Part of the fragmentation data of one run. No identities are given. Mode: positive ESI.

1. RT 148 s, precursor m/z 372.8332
76.3726 5
76.3777 7
76.3815 5
90.9772 100
303.8911 4
305.4857 10
305.5224 10
305.5496 4

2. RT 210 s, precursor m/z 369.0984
90.9772 10
210.0087 12
226.0035 10
228.0194 5
253.9983 100
272.0089 11
328.0713 8
346.0824 6

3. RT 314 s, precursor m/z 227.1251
86.0970 3
90.9771 50
158.9639 5
161.9691 2
209.1535 25
227.1248 100

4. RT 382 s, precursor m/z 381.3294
90.9770 1
113.0172 1
129.0481 13
131.0273 2
145.0428 17
147.0227 1
195.0129 1
344.2961 1
347.2878 3
363.3189 8
365.2981 4
381.3293 100

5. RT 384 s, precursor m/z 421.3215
85.1017 58
86.1050 24
87.1081 3
149.0233 100
150.0266 70
151.0281 43
167.0340 4
168.0371 5

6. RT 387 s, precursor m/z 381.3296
113.0170 1
129.0480 12
131.0271 2
140.1490 1
145.0428 16
164.9153 1
345.2719 1
347.2872 2
350.4104 1
363.3182 7
365.2971 4
381.3294 100

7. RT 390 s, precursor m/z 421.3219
85.1017 57
86.1050 26
127.1481 4
149.0233 100
150.0266 84
151.0281 42
167.0340 3
168.0374 3

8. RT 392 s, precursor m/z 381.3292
113.0168 1
129.0480 12
131.0270 2
145.0427 16
147.0223 1
323.1614 1
345.2733 1
347.2884 2
354.3167 1
363.3188 6
365.2986 3
381.3293 100

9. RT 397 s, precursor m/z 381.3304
113.0168 1
129.0480 10
131.0270 1
145.0427 14
347.2886 2
363.3195 8
365.2994 3
381.3295 100

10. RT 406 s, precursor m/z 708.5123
294.7956 5
305.3358 5
327.0773 11
381.3510 5
383.1388 25
439.2025 54
495.1992 9
495.2658 100
551.3292 55
607.3895 52
663.4522 50

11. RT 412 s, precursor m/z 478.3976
80.9486 4
85.1016 23
90.9769 6
141.1272 10
149.0233 100
163.0754 8
216.9227 6
305.3719 9

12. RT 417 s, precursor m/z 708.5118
327.0767 9
383.1401 26
439.2029 53
495.2655 100
551.3284 47
607.3904 55
663.4532 46

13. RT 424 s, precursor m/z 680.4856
327.0777 11
383.1395 27
439.2026 49
495.2657 100
551.3283 44
607.3904 48
663.4529 37

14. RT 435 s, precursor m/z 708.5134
327.0782 9
383.1408 21
439.2030 45
495.2656 100
551.3264 53
607.3909 58
663.4530 42

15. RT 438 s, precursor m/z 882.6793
85.1017 20
127.1119 3
127.1482 3
149.0233 100
167.0339 21

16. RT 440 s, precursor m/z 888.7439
81.0706 4
85.1017 30
127.0752 3
127.1481 5
141.1634 3
149.0234 100
155.0703 24
167.0339 26
281.2115 8
307.1913 4
441.2985 8
442.3023 8
469.3287 10
470.3327 11

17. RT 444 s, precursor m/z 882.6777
85.1018 20
115.0211 3
143.0164 6
149.0233 100
167.0336 18
419.3159 4

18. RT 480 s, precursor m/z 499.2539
75.8955 3
80.9484 100
82.9454 11
90.9771 18
158.9642 9
166.0940 4
226.9511 12
305.2628 7
305.2920 8
305.3201 8
305.3508 3
310.7701 3
424.4570 3
439.2811 7
441.2973 85

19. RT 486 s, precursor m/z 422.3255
85.1017 82
86.1050 50
87.1081 10
127.1484 4
128.1517 3
149.0233 100
150.0267 85
151.0283 75
152.0310 25
167.0340 4
168.0374 7
169.0386 9

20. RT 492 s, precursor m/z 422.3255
85.1017 89
86.1049 54
87.1083 11
127.1482 4
128.1515 5
149.0233 89
150.0266 100
151.0282 97
152.0309 32
167.0338 4
168.0374 6
169.0386 7
170.0416 4

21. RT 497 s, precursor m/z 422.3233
85.1017 70
86.1050 42
87.1083 9
127.1482 4
128.1515 4
149.0232 83
150.0266 100
151.0282 90
152.0309 31
169.0386 4

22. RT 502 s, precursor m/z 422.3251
85.1017 54
86.1050 33
87.1083 7
127.1482 3
149.0233 82
150.0267 100
151.0283 88
152.0311 29

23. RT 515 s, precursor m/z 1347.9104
75.0068 4
95.0303 4
165.1318 5
357.3925 5
441.2965 41
442.2988 32
443.3056 7
445.8412 5
785.5148 5
929.6167 100
1047.9004 7
1250.7950 6

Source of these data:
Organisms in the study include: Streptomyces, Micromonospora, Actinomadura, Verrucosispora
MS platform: Q Exactive
Preparation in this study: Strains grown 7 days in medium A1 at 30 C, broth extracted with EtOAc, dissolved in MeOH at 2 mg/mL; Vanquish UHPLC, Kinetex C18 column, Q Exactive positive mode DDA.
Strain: PTE-068
Time: 7 days
Medium: medium A1
Method: Q Exactive, C18, positive mode
Extract: ethyl acetate
Material: bacterial culture crude extract
Study: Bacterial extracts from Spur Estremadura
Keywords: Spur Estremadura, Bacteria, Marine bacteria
